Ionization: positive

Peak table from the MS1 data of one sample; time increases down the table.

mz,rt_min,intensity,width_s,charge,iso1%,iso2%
658.739,4.19,3.6e4,2,-,-,-
980.352,4.19,3.5e4,2,-,-,-
661.888,4.19,3.5e4,2,2,86,-
579.335,4.19,3.4e4,2,-,-,-
568.234,4.19,3.3e4,2,-,-,-
561.936,4.19,3.2e4,2,-,-,-
577.336,4.19,3.1e4,2,-,-,-
566.771,4.19,2.7e4,1,-,-,-
560.202,4.19,2.5e4,2,-,-,-
667.583,4.19,7.6e4,2,-,-,-
661.402,4.19,7.5e4,2,-,-,-
668.577,4.19,7.2e4,2,-,-,-
581.510,4.19,6.9e4,2,-,-,-
666.919,4.19,6.6e4,2,3,93,-
581.794,4.19,5.9e4,2,-,-,-
572.635,4.19,5.7e4,2,-,-,-
575.213,4.19,5.5e4,2,-,-,-
797.888,4.19,5.0e4,2,1,62,-
571.787,4.19,4.9e4,2,-,-,-
580.799,4.19,4.7e4,2,-,-,-
580.651,4.19,4.7e4,2,-,-,-
579.489,4.19,4.5e4,2,-,-,-
572.789,4.19,4.4e4,2,-,-,-
666.749,4.19,4.3e4,2,-,-,-
576.635,4.19,4.2e4,2,-,-,-
805.698,4.19,4.2e4,2,-,-,-
669.392,4.19,4.2e4,2,-,-,-
571.938,4.19,3.9e4,2,-,-,-
670.392,4.19,3.7e4,2,-,-,-
671.752,4.19,3.6e4,2,-,-,-
671.394,4.19,3.6e4,2,2,67,-
576.067,4.19,3.5e4,1,-,-,-
797.097,4.19,3.4e4,2,-,-,-
980.607,4.19,3.3e4,2,-,-,-
669.571,4.19,3.3e4,1,-,-,-
676.398,4.19,3.3e4,2,2,107,-
577.483,4.19,3.0e4,1,-,-,-
583.337,4.19,2.7e4,2,-,-,-
572.334,4.19,2.7e4,2,-,-,-
992.855,4.19,2.6e4,2,-,-,-
582.073,4.20,7.0e4,2,-,-,-
574.789,4.20,6.5e4,3,-,-,-
575.497,4.20,6.5e4,2,-,-,-
675.909,4.20,6.2e4,3,3,78,-
578.790,4.20,6.2e4,2,-,-,-
674.264,4.20,6.0e4,2,3,90,-
576.488,4.20,6.0e4,2,-,-,-
681.762,4.20,5.9e4,3,2,90,-
674.420,4.20,5.3e4,2,2,102,-
582.645,4.20,5.0e4,3,-,-,-
797.691,4.20,4.9e4,3,1,66,-
796.699,4.20,4.9e4,2,-,-,-
815.500,4.20,4.3e4,2,-,-,-
805.503,4.20,4.3e4,2,-,-,-
579.641,4.20,4.3e4,2,-,-,-
806.695,4.20,4.2e4,2,-,-,-
580.944,4.20,3.9e4,2,-,-,-
798.091,4.20,3.8e4,2,-,-,-
681.933,4.20,3.7e4,2,-,-,-
578.091,4.20,3.7e4,3,-,-,-
664.749,4.20,3.6e4,2,-,-,-
678.924,4.20,3.5e4,2,-,-,-
591.650,4.20,3.4e4,2,-,-,-
807.484,4.20,3.2e4,2,-,-,-
806.896,4.20,3.0e4,2,-,-,-
583.488,4.20,2.9e4,1,-,-,-
806.294,4.20,2.8e4,2,-,-,-
816.491,4.20,2.8e4,2,-,-,-
805.909,4.20,2.5e4,2,-,-,-
586.340,4.20,2.0e4,1,-,-,-
587.515,4.20,7.6e4,2,-,-,-
575.643,4.20,7.3e4,3,-,-,-
587.799,4.20,7.3e4,2,-,-,-
682.586,4.20,7.1e4,2,2,47,-
588.364,4.20,6.9e4,2,-,-,-
593.951,4.20,6.9e4,2,1,50,-
588.220,4.20,6.5e4,2,-,-,-
681.603,4.20,6.3e4,2,2,59,-
588.509,4.20,5.6e4,2,-,-,-
586.950,4.20,5.6e4,2,-,-,-
586.801,4.20,5.2e4,2,-,-,-
587.098,4.20,5.1e4,2,-,-,-
593.661,4.20,5.0e4,2,-,-,-
581.076,4.20,4.8e4,2,-,-,-
585.216,4.20,4.7e4,1,-,-,-
582.487,4.20,4.7e4,2,-,-,-
588.646,4.20,4.5e4,2,-,-,-
683.417,4.20,4.3e4,2,3,80,-
587.948,4.20,4.3e4,2,-,-,-
587.367,4.20,4.3e4,2,-,-,-
690.756,4.20,4.3e4,2,-,-,-
591.495,4.20,4.3e4,2,1,53,-
806.499,4.20,4.2e4,2,-,-,-
597.658,4.20,4.2e4,2,-,-,-
585.075,4.20,4.0e4,2,-,-,-
589.071,4.20,3.9e4,2,-,-,-
824.307,4.20,3.5e4,2,-,-,-
595.495,4.20,3.3e4,2,-,-,-
815.701,4.20,3.2e4,2,-,-,-
584.947,4.20,3.2e4,2,-,-,-
